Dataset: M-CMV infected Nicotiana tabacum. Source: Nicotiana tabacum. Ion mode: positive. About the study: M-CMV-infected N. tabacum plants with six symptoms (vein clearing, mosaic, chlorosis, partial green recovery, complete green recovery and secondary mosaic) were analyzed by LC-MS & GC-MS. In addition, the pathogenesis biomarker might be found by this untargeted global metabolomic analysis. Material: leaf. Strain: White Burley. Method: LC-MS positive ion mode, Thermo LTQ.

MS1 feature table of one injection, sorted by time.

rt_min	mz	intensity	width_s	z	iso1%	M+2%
2.44	292.4	3.5e4	3	-	-	-
2.44	389.5	2.7e4	9	-	-	-
2.44	445.5	1.6e4	5	-	-	-
2.44	509.3	1.3e4	1	-	-	-
2.45	374.1	4.2e4	2	1	35	27
2.45	379.3	1.5e4	2	-	-	-
2.45	322.8	1.3e4	3	-	-	-
2.45	403.3	1.2e4	7	-	-	-
2.46	305.2	2.1e4	31	-	-	-
2.46	189.1	2.0e4	3	-	-	-
2.46	597.7	1.1e4	5	-	-	-
2.47	272.2	2.3e4	2	-	-	-
2.47	308.3	2.1e4	3	-	-	-
2.47	192.1	1.8e4	4	-	-	-
2.47	162.1	1.6e4	8	-	-	-
2.47	345.3	1.1e4	5	-	-	-
2.47	333.3	3.2e4	2	-	-	-
2.47	371.3	2.8e4	3	-	-	-
2.47	377.2	1.6e4	2	-	-	-
2.47	359.4	1.4e4	4	-	-	-
2.47	354.4	1.1e4	4	-	-	-
2.48	316.3	3.3e4	2	-	-	-
2.48	371.9	3.1e4	2	-	-	-
2.48	355.1	3.0e4	2	1	39	-
2.48	183.1	2.0e4	23	-	-	-
2.48	334.6	1.5e4	3	-	-	-
2.48	193.1	1.4e4	3	-	-	-
2.49	484.5	3.8e4	3	1	35	12
2.49	330.3	2.0e4	2	-	-	-
2.49	497.5	1.2e4	3	1	49	-
2.49	366.3	1.2e4	3	-	-	-
2.50	295.1	5.3e4	4	-	-	-
2.50	466.3	4.9e4	2	1	28	-
2.50	496.5	2.2e4	2	-	-	-
2.51	194.1	2.5e4	5	-	-	-
2.51	85.0	2.3e4	24	-	-	-
2.51	416.3	1.7e4	3	-	-	-
2.51	482.5	1.3e4	3	-	-	-
2.51	561.5	1.2e4	2	-	-	-
2.51	488.5	1.1e4	4	-	-	-
2.51	239.2	1.1e4	16	-	-	-
2.51	534.4	1.2e4	2	1	53	-
2.51	401.3	1.1e4	4	-	-	-
2.53	392.1	5.3e4	2	-	-	-
2.53	145.1	2.8e4	24	-	-	-
2.53	276.0	2.6e4	2	-	-	-
2.53	218.1	2.2e4	5	-	-	-
2.53	249.2	1.9e4	3	-	-	-
2.53	425.8	1.5e4	4	-	-	-
2.53	405.4	1.4e4	6	-	-	-
2.53	414.1	1.4e4	3	-	-	-
2.53	235.2	1.2e4	23	-	-	-
2.53	258.2	1.1e4	7	-	-	-
2.53	201.0	2.6e4	17	-	-	-
2.53	285.2	1.9e4	3	-	-	-
2.54	254.3	2.0e4	2	-	-	-
2.54	540.4	1.2e4	4	-	-	-
2.55	578.5	6.2e4	2	-	-	-
2.55	413.2	2.9e4	2	-	-	-
2.55	303.5	2.1e4	6	-	-	-
2.55	505.5	1.9e4	5	-	-	-
2.55	866.9	1.5e4	3	-	-	-
2.55	390.5	1.3e4	6	-	-	-
2.56	578.3	5.1e4	3	1	30	-
2.56	323.2	4.4e4	2	-	-	-
2.56	433.3	3.2e4	2	1	36	26
2.56	426.2	1.4e4	4	-	-	-
2.56	317.4	1.4e4	3	-	-	-
2.56	277.0	1.3e4	4	-	-	-
2.57	195.1	3.4e4	18	-	-	-
2.57	296.0	1.7e4	5	-	-	-
2.57	637.8	1.7e4	2	-	-	-
2.57	233.2	1.2e4	4	-	-	-
2.57	516.6	1.2e4	5	1	55	-
2.57	500.5	1.1e4	9	-	-	-
2.57	506.5	1.1e4	5	-	-	-
2.57	232.1	2.1e4	3	-	-	-
2.57	226.2	1.1e4	19	-	-	-
2.58	224.1	1.6e4	12	-	-	-
2.59	725.4	2.1e4	7	-	-	-
2.59	621.4	2.0e4	4	1	55	-
2.60	274.2	1.1e4	3	-	-	-
2.60	421.4	6.1e4	2	1	33	10
2.60	381.3	1.2e4	3	-	-	-
2.61	252.1	1.6e4	3	-	-	-
2.61	162.1	1.6e4	14	-	-	-
2.61	265.3	1.5e4	3	-	-	-
2.61	283.4	1.1e4	5	-	-	-
2.62	306.3	3.8e4	2	1	32	-
2.62	373.4	3.8e4	2	-	-	-
2.62	179.2	3.1e4	2	-	-	-
2.62	219.1	2.9e4	2	-	-	-
2.62	220.1	1.5e4	5	-	-	-
2.62	214.2	1.4e4	15	-	-	-
2.62	225.2	2.9e4	2	-	-	-
2.62	221.2	1.8e4	2	-	-	-
2.62	237.2	1.6e4	2	-	-	-
2.62	461.5	1.5e4	2	-	-	-
2.62	261.2	1.2e4	2	-	-	-
2.62	401.6	1.1e4	4	-	-	-
